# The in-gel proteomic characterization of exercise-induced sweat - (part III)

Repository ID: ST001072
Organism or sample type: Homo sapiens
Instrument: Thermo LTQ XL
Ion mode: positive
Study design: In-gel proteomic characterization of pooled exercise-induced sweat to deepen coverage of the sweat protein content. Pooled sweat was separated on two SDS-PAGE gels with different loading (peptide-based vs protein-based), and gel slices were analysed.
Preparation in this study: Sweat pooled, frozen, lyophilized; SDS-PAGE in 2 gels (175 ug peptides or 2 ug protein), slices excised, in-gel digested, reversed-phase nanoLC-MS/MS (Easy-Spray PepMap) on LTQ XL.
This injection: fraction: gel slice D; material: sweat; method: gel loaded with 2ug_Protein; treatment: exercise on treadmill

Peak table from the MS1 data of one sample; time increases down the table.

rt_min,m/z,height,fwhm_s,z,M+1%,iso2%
37.82,503.106,1.5e4,146,-,-,-
37.94,979.264,3.6e4,31,-,-,-
37.94,1098.517,2.9e4,83,-,-,-
37.94,809.390,2.0e4,31,-,-,-
38.06,1194.022,3.0e4,38,-,-,-
38.06,974.019,2.9e4,37,-,-,-
38.20,764.356,3.9e4,37,-,-,-
38.20,1292.039,3.4e4,45,-,-,-
38.20,990.872,2.9e4,73,-,-,-
38.20,1292.538,2.1e4,82,-,-,-
38.20,1134.017,2.0e4,29,-,-,-
38.33,389.181,4.0e4,160,-,-,-
38.33,558.555,3.4e4,60,-,-,-
38.33,825.407,3.1e4,44,-,-,-
38.33,956.254,3.0e4,74,-,-,-
38.33,1231.089,2.9e4,52,-,-,-
38.33,1171.893,2.1e4,43,-,-,-
38.33,1198.900,2.0e4,97,-,-,-
38.45,957.856,4.0e4,152,-,-,-
38.45,1148.785,3.3e4,105,-,-,-
38.45,1029.461,2.6e4,35,-,-,-
38.45,1016.539,2.6e4,59,2,102,-
38.45,725.127,2.5e4,58,-,-,-
38.56,991.457,3.7e4,82,-,-,-
38.56,960.658,3.3e4,81,-,-,-
38.56,991.268,2.5e4,66,-,-,-
38.56,1089.487,2.3e4,36,-,-,-
38.56,803.390,1.8e4,36,-,-,-
38.68,704.875,3.4e4,51,-,-,-
38.68,548.251,2.1e4,127,-,-,-
38.81,990.476,2.7e4,43,-,-,-
38.81,982.266,2.6e4,137,-,-,-
38.81,959.448,2.5e4,90,-,-,-
38.81,912.528,2.4e4,37,-,-,-
38.81,968.457,2.1e4,38,-,-,-
38.92,656.111,2.9e4,92,-,-,-
39.04,1058.177,2.8e4,104,-,-,-
39.04,839.972,2.6e4,30,2,109,-
39.04,728.196,2.5e4,62,-,-,-
39.04,995.862,2.2e4,46,-,-,-
39.17,1152.290,3.1e4,144,-,-,-
39.31,1294.093,3.5e4,103,-,-,-
39.31,886.997,3.3e4,39,-,-,-
39.31,959.257,3.0e4,77,-,-,-
39.31,636.860,2.3e4,45,-,-,-
39.43,1042.529,3.5e4,39,-,-,-
39.43,755.402,3.4e4,85,-,-,-
39.43,465.281,3.3e4,55,-,-,-
39.43,714.432,3.3e4,31,-,-,-
39.43,1230.336,3.0e4,76,-,-,-
39.43,890.437,2.9e4,47,-,-,-
39.43,1162.548,2.8e4,63,-,-,-
39.55,795.873,3.6e4,48,-,-,-
39.55,744.408,1.8e4,71,-,-,-
39.55,995.663,1.7e4,63,-,-,-
39.69,763.062,2.5e4,47,-,-,-
39.69,991.273,1.8e4,55,-,-,-
39.96,1045.532,3.6e4,86,-,-,-
39.96,992.659,2.9e4,175,-,-,-
39.96,840.437,2.6e4,95,-,-,-
40.09,728.595,2.3e4,72,-,-,-
40.09,982.070,1.7e4,88,-,-,-
40.22,1040.470,1.8e4,39,-,-,-
40.22,371.101,1.8e4,349,-,-,-
40.22,356.069,1.8e4,56,-,-,-
40.22,558.055,1.7e4,63,-,-,-
40.35,950.700,3.9e4,47,-,-,-
40.35,950.448,3.7e4,113,2,138,-
40.35,910.467,3.6e4,56,-,-,-
40.35,1007.458,2.3e4,87,-,-,-
40.35,823.564,1.9e4,64,-,-,-
40.47,1318.597,3.3e4,32,-,-,-
40.61,1605.682,2.5e4,41,3,212,-
40.61,415.036,1.9e4,279,-,-,-
40.75,1058.577,3.6e4,56,-,-,-
40.75,944.021,3.2e4,48,1,76,-
40.75,836.993,1.8e4,48,-,-,-
40.89,894.006,2.2e4,73,-,-,-
41.03,503.106,1.7e4,279,-,-,-
41.15,795.446,1.5e4,82,-,-,-
41.28,765.030,3.4e4,32,-,-,-
41.28,1157.535,3.2e4,32,-,-,-
41.28,1149.032,1.8e4,90,-,-,-
41.28,697.010,1.6e4,73,-,-,-
41.41,675.028,1.3e4,157,-,-,-
41.54,823.755,2.5e4,91,-,-,-
41.68,1093.847,1.6e4,99,-,-,-
41.82,992.117,3.5e4,59,3,194,-
41.82,942.953,3.1e4,59,2,118,-
41.82,997.125,2.5e4,51,-,-,-
41.82,829.021,1.1e4,135,-,-,-
41.97,1255.825,2.7e4,50,-,-,-
41.97,969.800,1.2e4,58,-,-,-
42.11,570.052,3.7e4,25,-,-,-
42.11,1184.132,3.5e4,25,2,155,-
42.11,569.801,3.5e4,25,2,60,-
42.11,1139.070,2.2e4,110,-,-,-
42.11,760.405,1.9e4,84,-,-,-
42.25,1023.929,4.0e4,42,-,-,-
42.25,1392.101,4.0e4,42,-,-,-
